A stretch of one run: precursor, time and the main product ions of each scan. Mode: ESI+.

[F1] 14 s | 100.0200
VS (> 60 %): m/z 58.9983 / 82.0140
S (25–60 %): m/z 77.0086
M (5–25 %): m/z 56.9653 / 69.0339 / 95.0190
W (≤ 5 %): m/z 56.0500 / 59.9991 / 71.9522 / 72.0810 / 78.0094 / 82.0652 / 83.0146 / 84.0811

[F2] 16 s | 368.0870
VS (> 60 %): m/z 368.0883
M (5–25 %): m/z 69.0341 / 84.0812 / 122.0716 / 195.1133 / 223.0670 / 247.0665 / 248.0471 / 350.1425
W (≤ 5 %): m/z 54.0747 / 132.0338 / 265.0781 / 319.0251

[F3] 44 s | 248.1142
VS (> 60 %): m/z 248.1142
S (25–60 %): m/z 84.9600
M (5–25 %): m/z 174.8999 / 192.9106 / 210.9223 / 220.9061 / 224.9269 / 230.1040
W (≤ 5 %): m/z 90.1108 / 179.1110 / 184.1543 / 196.1540 / 197.9597 / 200.2433 / 215.0799 / 218.9579 / 238.9159

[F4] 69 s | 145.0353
VS (> 60 %): m/z 84.9599 / 122.0193
M (5–25 %): m/z 102.9705 / 121.9664
W (≤ 5 %): m/z 97.0077 / 104.0086 / 120.9810

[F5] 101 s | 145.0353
VS (> 60 %): m/z 84.9599 / 122.0193
M (5–25 %): m/z 102.9703 / 120.9808 / 121.9663
W (≤ 5 %): m/z 97.0077

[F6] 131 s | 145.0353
VS (> 60 %): m/z 84.9599 / 122.0193
M (5–25 %): m/z 102.9704 / 121.9662
W (≤ 5 %): m/z 62.9297 / 97.0079 / 103.9557 / 120.9810

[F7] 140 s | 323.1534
VS (> 60 %): m/z 131.0525 / 193.1079
M (5–25 %): m/z 74.9899 / 83.0494

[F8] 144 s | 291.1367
VS (> 60 %): m/z 128.0529
S (25–60 %): m/z 273.1272
M (5–25 %): m/z 102.0374
W (≤ 5 %): m/z 234.8613

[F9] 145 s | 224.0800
VS (> 60 %): m/z 125.0153 / 207.0574
S (25–60 %): m/z 179.0623
M (5–25 %): m/z 67.0547 / 163.0311 / 189.0467 / 206.0729 / 207.1494
W (≤ 5 %): m/z 91.9102 / 93.0698 / 113.9638 / 121.0649 / 126.0180 / 141.0108 / 141.9587 / 154.0774 / 155.9747 / 159.9693 / 177.0432 / 180.0645 / 200.9734 / 208.0599

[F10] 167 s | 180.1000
VS (> 60 %): m/z 56.9653
S (25–60 %): m/z 97.9915 / 116.0021 / 116.9722 / 180.1017
M (5–25 %): m/z 72.9375 / 113.9639 / 131.9745 / 134.0126 / 139.9881 / 140.0683
W (≤ 5 %): m/z 90.9476 / 116.9970 / 120.0805 / 121.0889 / 121.1014 / 135.0805 / 138.0913 / 148.9618 / 151.1119 / 161.0960 / 166.0784

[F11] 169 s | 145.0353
VS (> 60 %): m/z 84.9599 / 122.0193
S (25–60 %): m/z 121.9663
M (5–25 %): m/z 62.9295 / 97.0078 / 102.9704 / 120.9810
W (≤ 5 %): m/z 103.9557 / 117.0702

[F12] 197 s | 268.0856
VS (> 60 %): m/z 245.0696
S (25–60 %): m/z 227.0599 / 263.0801
M (5–25 %): m/z 102.0495
W (≤ 5 %): m/z 52.0173

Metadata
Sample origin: Rattus norvegicus
Instrument: Q Exactive
Preparation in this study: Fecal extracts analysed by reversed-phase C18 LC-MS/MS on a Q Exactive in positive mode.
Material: feces
Treatment: prebiotic diet
Setting: chronic disruption of rhythms
Project: ONR Primary - Rat - fecal
Keywords: ONR, Stool, metabolomics, sleep, GNPS
Accession: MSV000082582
